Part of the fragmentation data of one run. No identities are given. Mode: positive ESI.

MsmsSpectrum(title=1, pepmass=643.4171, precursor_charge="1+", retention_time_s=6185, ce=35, peakList={275.1109: 143, 440.8134: 57, 441.4334: 1000, 611.3001: 34, 625.2350: 146})

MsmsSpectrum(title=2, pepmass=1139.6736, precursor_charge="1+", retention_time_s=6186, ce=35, peakList={531.5321: 626, 853.4001: 404, 927.8248: 458, 979.0000: 1000, 991.1111: 562, 1006.0591: 419, 1026.4280: 364, 1054.2682: 554, 1079.8589: 374, 1081.7942: 566})

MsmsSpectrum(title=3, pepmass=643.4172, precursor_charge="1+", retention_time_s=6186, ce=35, peakList={275.1640: 208, 441.3982: 1000, 594.2455: 30, 625.4485: 126, 626.4075: 37})

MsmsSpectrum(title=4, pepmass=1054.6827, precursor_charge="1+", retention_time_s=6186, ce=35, peakList={310.3654: 652, 466.7059: 498, 507.5569: 345, 702.3456: 456, 742.9688: 655, 905.5282: 294, 953.7899: 1000, 962.8641: 456, 1019.4861: 329, 1035.3390: 372})

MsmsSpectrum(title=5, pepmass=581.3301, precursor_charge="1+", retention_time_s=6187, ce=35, peakList={463.3665: 1000, 464.4319: 258})

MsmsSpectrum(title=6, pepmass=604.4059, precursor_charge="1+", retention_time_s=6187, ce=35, peakList={293.1016: 212, 404.1847: 305, 431.1607: 211, 441.3392: 212, 449.5135: 230, 504.4915: 1000, 534.1226: 244, 555.4664: 287, 586.5758: 722, 587.4605: 231})

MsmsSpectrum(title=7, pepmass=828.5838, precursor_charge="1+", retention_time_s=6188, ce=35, peakList={331.2238: 352, 495.4734: 325, 519.7582: 273, 522.5847: 194, 524.3846: 254, 535.4285: 1000, 549.3880: 278, 630.2612: 351, 645.5682: 363, 810.3983: 211})

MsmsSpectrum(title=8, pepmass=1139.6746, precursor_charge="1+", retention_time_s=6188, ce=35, peakList={810.5272: 452, 827.5762: 432, 861.5363: 785, 889.7701: 543, 970.0530: 541, 979.2358: 308, 981.6833: 808, 999.9186: 1000, 1063.4792: 686, 1104.4987: 269})

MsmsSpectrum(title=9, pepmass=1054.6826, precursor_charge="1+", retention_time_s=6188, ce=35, peakList={500.3779: 379, 560.3408: 500, 733.5641: 471, 755.5721: 1000, 839.9109: 369, 893.7771: 414, 943.3530: 525, 1035.9615: 589, 1036.7734: 663, 1039.2412: 398})

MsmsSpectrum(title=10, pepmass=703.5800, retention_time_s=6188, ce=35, peakList={335.3116: 261, 367.2979: 120, 391.3668: 136, 508.5844: 88, 559.6251: 89, 591.6456: 127, 615.3499: 1000, 653.8469: 99, 654.5994: 121, 685.4604: 546})

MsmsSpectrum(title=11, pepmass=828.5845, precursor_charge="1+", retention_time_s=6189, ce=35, peakList={495.5770: 377, 496.5436: 1000, 522.4198: 329, 524.5452: 487, 535.4642: 496, 571.5912: 550, 599.5121: 341, 778.7701: 572, 809.4308: 379, 810.2633: 358})

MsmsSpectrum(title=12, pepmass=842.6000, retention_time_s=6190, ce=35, peakList={559.3420: 64, 585.5331: 71, 613.4852: 1000, 630.0790: 58, 631.4731: 495, 651.3739: 114, 669.5357: 135, 757.4988: 63, 793.1496: 135, 810.5051: 69})

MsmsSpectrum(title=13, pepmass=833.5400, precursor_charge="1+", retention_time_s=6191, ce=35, peakList={335.3697: 103, 519.4865: 66, 521.3598: 1000, 522.4768: 145, 536.9107: 108, 537.5382: 867, 552.3959: 120, 553.4875: 622, 555.5557: 87, 815.4493: 74})

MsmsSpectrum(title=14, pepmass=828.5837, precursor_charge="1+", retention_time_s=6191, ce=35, peakList={495.4902: 557, 496.3818: 1000, 521.7370: 975, 523.3728: 625, 524.4434: 688, 535.4083: 831, 550.1013: 889, 599.5141: 907, 778.5914: 781, 809.8425: 759})

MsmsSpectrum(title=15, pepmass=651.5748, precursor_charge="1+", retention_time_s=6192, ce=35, peakList={291.2516: 62, 351.1727: 153, 369.3655: 419, 577.6939: 1000, 594.6236: 57, 595.2567: 371, 615.2562: 56, 616.3383: 930, 633.6028: 188, 634.4092: 58})

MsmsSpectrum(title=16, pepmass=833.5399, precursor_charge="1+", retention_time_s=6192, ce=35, peakList={335.3192: 160, 519.4276: 68, 521.3442: 1000, 522.3953: 145, 537.3743: 637, 551.4747: 55, 552.5863: 91, 553.4161: 447, 554.3876: 75, 815.5388: 47})

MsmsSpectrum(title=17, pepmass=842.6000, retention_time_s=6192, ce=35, peakList={337.3408: 47, 371.3289: 52, 517.5488: 52, 524.3868: 52, 587.3175: 50, 613.4971: 1000, 631.5219: 466, 651.4092: 45, 775.5485: 49, 793.3378: 226})

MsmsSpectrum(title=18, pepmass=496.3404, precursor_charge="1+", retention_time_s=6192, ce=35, peakList={184.0076: 1000, 185.0993: 269, 478.5690: 499, 479.4218: 865})

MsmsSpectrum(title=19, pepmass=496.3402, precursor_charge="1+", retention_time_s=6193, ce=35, peakList={183.9993: 950, 478.4062: 1000})

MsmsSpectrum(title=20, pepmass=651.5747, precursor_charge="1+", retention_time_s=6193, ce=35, peakList={265.3246: 48, 311.2162: 42, 351.3156: 142, 369.3118: 250, 577.5837: 1000, 594.7286: 70, 595.4576: 315, 616.3550: 237, 632.4880: 64, 633.4792: 45})

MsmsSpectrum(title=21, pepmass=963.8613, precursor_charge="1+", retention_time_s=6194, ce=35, peakList={373.2950: 71, 429.4186: 57, 625.5688: 1000, 642.2350: 42, 642.9128: 173, 889.7539: 121})

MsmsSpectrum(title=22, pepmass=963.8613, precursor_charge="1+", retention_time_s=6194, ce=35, peakList={373.3800: 60, 429.2789: 86, 625.5146: 1000, 626.4821: 627, 642.8568: 196, 643.7145: 130, 644.3423: 52, 666.0449: 95, 889.8821: 101, 890.9448: 117})

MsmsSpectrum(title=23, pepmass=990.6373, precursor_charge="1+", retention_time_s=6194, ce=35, peakList={496.4272: 241, 595.2510: 158, 609.3867: 98, 651.4588: 1000, 679.6045: 156, 839.6388: 113, 882.3674: 119, 888.5854: 118, 902.7850: 135, 973.9760: 114})

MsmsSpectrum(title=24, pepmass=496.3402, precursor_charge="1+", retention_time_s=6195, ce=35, peakList={183.9897: 858, 478.4113: 1000})

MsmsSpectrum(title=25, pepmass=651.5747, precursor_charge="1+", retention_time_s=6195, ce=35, peakList={247.1674: 35, 311.2208: 55, 327.2726: 36, 350.8174: 42, 369.2396: 340, 577.6653: 1000, 594.8566: 121, 595.4907: 304, 616.3768: 251})

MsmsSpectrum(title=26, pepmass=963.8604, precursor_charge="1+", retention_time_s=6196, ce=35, peakList={373.4147: 48, 429.3411: 67, 625.5604: 1000, 642.9141: 198, 665.9551: 48, 889.8152: 123})

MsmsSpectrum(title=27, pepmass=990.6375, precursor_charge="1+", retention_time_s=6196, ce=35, peakList={496.8557: 126, 613.4794: 60, 629.7876: 98, 633.5796: 90, 651.5601: 1000, 683.7570: 64, 734.4341: 71, 956.4202: 72, 971.5695: 102, 972.6152: 91})

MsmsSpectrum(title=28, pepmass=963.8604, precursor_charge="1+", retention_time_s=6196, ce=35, peakList={373.1865: 67, 429.2988: 77, 625.4694: 1000, 626.4941: 365, 642.3865: 44, 643.0213: 189, 644.0261: 77, 666.1412: 48, 889.8879: 115, 890.9744: 55})

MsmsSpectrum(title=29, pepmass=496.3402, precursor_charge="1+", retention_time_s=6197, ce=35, peakList={183.9763: 818, 478.4241: 1000})

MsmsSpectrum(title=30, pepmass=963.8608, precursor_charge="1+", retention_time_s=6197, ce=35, peakList={373.1826: 73, 429.3007: 60, 625.4838: 1000, 642.9788: 199, 665.9922: 30, 890.0101: 105})

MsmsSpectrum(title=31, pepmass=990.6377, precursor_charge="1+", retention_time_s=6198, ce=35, peakList={395.4039: 102, 531.3752: 80, 613.5723: 107, 615.7258: 74, 651.4371: 1000, 683.6725: 127, 832.7780: 78, 857.6851: 70, 902.6748: 58, 940.5524: 113})

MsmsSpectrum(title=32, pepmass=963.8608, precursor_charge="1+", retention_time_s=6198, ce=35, peakList={373.2102: 85, 429.3207: 68, 625.5032: 1000, 626.4500: 473, 642.9492: 245, 643.9897: 94, 665.7567: 49, 889.8638: 143, 890.9670: 84})

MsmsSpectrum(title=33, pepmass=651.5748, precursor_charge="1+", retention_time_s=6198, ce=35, peakList={258.9977: 94, 351.3496: 93, 352.2543: 151, 370.4533: 243, 577.5844: 606, 578.6702: 1000, 589.7805: 65, 595.6934: 377, 596.5785: 256, 634.8590: 585})

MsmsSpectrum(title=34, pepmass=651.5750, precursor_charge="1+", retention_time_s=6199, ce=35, peakList={311.1979: 80, 351.3000: 154, 368.7590: 94, 369.3735: 362, 370.3787: 110, 577.5629: 1000, 578.5678: 698, 595.3026: 258, 596.3809: 323, 634.4987: 188})

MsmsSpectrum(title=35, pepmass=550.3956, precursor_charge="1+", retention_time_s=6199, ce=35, peakList={515.2554: 1000, 532.9277: 61})

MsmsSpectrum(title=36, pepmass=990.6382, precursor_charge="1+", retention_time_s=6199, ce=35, peakList={478.3907: 144, 496.4087: 1000, 615.6468: 253, 651.6489: 303, 652.5334: 279, 653.5785: 133, 671.5003: 163, 681.3467: 169, 683.7484: 209, 972.9271: 318})

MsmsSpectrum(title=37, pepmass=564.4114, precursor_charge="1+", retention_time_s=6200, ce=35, peakList={341.4241: 69, 397.2179: 31, 415.3017: 51, 497.2322: 180, 515.2650: 1000})

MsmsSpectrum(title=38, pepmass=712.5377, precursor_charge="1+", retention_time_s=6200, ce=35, peakList={265.1857: 423, 351.2988: 474, 412.3450: 385, 459.3316: 638, 529.4975: 346, 578.4514: 375, 606.5880: 415, 662.8505: 317, 693.6118: 1000, 694.5207: 930})

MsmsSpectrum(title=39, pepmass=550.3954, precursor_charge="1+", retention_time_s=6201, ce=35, peakList={515.2693: 1000, 532.5920: 45})

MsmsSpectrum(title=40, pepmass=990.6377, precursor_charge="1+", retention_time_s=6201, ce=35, peakList={478.3043: 278, 496.3340: 1000, 578.7115: 171, 616.7298: 137, 651.4321: 381, 652.5790: 680, 653.6046: 340, 683.5270: 213, 752.8164: 131, 972.8782: 166})

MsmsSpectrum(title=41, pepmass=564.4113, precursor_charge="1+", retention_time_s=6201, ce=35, peakList={341.2851: 64, 397.4184: 45, 415.3738: 91, 497.1647: 202, 515.2608: 1000})

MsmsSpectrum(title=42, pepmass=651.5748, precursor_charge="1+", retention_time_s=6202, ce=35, peakList={295.2458: 80, 311.1612: 66, 351.2342: 181, 352.3508: 55, 369.3217: 456, 577.5451: 1000, 578.6962: 620, 595.2119: 443, 596.3616: 218, 634.5989: 298})

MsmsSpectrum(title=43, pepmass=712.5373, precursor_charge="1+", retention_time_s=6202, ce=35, peakList={265.1842: 377, 459.4177: 652, 529.5519: 833, 576.4095: 421, 611.4908: 508, 629.6292: 529, 663.0699: 417, 676.4803: 409, 693.6346: 868, 694.5812: 1000})

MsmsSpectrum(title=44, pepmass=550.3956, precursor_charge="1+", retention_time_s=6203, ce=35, peakList={515.3053: 1000, 532.8992: 79})

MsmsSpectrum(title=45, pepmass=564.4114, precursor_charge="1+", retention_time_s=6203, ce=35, peakList={231.0317: 34, 341.2891: 75, 415.2068: 79, 497.1306: 199, 515.3014: 1000})

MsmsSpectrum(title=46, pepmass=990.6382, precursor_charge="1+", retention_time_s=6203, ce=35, peakList={401.2023: 292, 453.8842: 409, 496.4641: 769, 497.3714: 504, 597.6682: 528, 600.4584: 323, 665.4575: 1000, 681.6091: 959, 763.7889: 295, 773.2083: 337})

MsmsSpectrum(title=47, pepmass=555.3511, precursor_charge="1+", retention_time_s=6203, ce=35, peakList={215.0112: 380, 289.0912: 43, 341.3379: 53, 437.4960: 48, 455.4177: 1000, 456.4847: 135, 523.3521: 57, 537.3590: 489, 538.4748: 71})

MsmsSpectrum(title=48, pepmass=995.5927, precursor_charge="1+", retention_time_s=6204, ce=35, peakList={683.4478: 437, 684.5134: 52, 715.4661: 176, 826.5685: 86, 833.6707: 91, 895.5719: 75, 907.5391: 1000, 921.6230: 67, 977.6271: 556, 978.6265: 89})

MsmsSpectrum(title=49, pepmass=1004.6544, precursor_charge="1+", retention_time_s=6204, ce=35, peakList={337.3232: 91, 491.4336: 84, 496.4815: 85, 531.4788: 222, 597.3938: 96, 613.4193: 80, 615.6018: 1000, 916.4796: 94, 986.1648: 207, 986.8816: 145})

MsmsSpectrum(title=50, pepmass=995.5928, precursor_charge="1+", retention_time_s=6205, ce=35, peakList={683.5582: 392, 715.6399: 173, 825.8296: 66, 833.6100: 60, 866.6987: 59, 895.6722: 116, 907.6074: 1000, 921.5758: 71, 977.6257: 493, 978.5688: 107})

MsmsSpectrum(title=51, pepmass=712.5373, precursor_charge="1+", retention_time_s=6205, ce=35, peakList={277.2351: 292, 351.3670: 547, 529.4796: 1000, 576.5325: 502, 606.5671: 332, 611.5133: 405, 629.5550: 675, 676.5618: 656, 693.6328: 572, 694.5059: 564})

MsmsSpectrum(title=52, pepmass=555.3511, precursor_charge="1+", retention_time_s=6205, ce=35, peakList={214.9792: 636, 289.1282: 49, 341.2798: 155, 437.6558: 124, 455.5009: 1000, 456.4802: 220, 471.0266: 52, 523.4641: 116, 537.3577: 795, 538.4730: 119})

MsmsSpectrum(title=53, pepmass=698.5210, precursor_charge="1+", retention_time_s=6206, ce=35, peakList={351.3636: 428, 529.4581: 979, 611.9838: 409, 629.6029: 711, 630.5217: 1000, 631.4682: 718, 645.5460: 319, 648.0285: 394, 649.0267: 389, 680.5230: 720})

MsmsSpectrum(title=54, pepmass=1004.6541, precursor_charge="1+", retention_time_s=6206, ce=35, peakList={337.2499: 274, 531.3901: 465, 543.5349: 131, 560.2089: 116, 597.5037: 144, 613.5543: 408, 615.6249: 1000, 635.3792: 236, 916.6599: 237, 986.5250: 509})

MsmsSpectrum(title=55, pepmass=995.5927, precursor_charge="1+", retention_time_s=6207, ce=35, peakList={683.4442: 435, 715.5365: 238, 826.5599: 172, 833.5612: 91, 866.4749: 72, 895.7114: 105, 907.6608: 1000, 921.5726: 49, 977.6238: 619, 978.5569: 149})

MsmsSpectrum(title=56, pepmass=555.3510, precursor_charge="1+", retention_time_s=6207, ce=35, peakList={215.0471: 286, 289.0175: 52, 341.2349: 58, 437.4945: 61, 455.4001: 1000, 456.4831: 126, 523.2689: 69, 536.7069: 64, 537.4436: 514, 538.5027: 101})

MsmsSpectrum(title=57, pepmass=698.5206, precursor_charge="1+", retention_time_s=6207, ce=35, peakList={351.3798: 385, 489.3875: 422, 529.5549: 848, 611.4684: 932, 627.5302: 361, 629.5185: 597, 630.5844: 903, 631.5807: 1000, 648.2369: 634, 680.5891: 761})

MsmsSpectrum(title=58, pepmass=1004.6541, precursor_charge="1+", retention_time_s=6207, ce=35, peakList={337.3634: 251, 492.4221: 296, 496.2961: 281, 614.5739: 309, 615.5228: 1000, 616.5737: 986, 708.8174: 244, 969.5537: 250, 986.7433: 262, 987.6279: 973})

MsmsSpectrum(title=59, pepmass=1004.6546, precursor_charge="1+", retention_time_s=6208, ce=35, peakList={337.2055: 274, 419.3975: 171, 491.4221: 210, 496.5739: 174, 531.4756: 493, 613.4673: 609, 615.5247: 1000, 916.5123: 306, 939.4680: 171, 986.5308: 790})

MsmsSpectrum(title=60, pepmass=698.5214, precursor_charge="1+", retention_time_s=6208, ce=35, peakList={529.4518: 326, 611.6824: 229, 612.6035: 234, 629.4925: 309, 630.5010: 1000, 631.7040: 305, 648.2249: 749, 649.1432: 286, 649.7508: 295, 680.5284: 451})

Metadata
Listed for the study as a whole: food metagenome, blank sample
MS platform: LTQ-FT (Thermo Fisher Scientific)
Sample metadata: food: Bread; organism: food metagenome
Title: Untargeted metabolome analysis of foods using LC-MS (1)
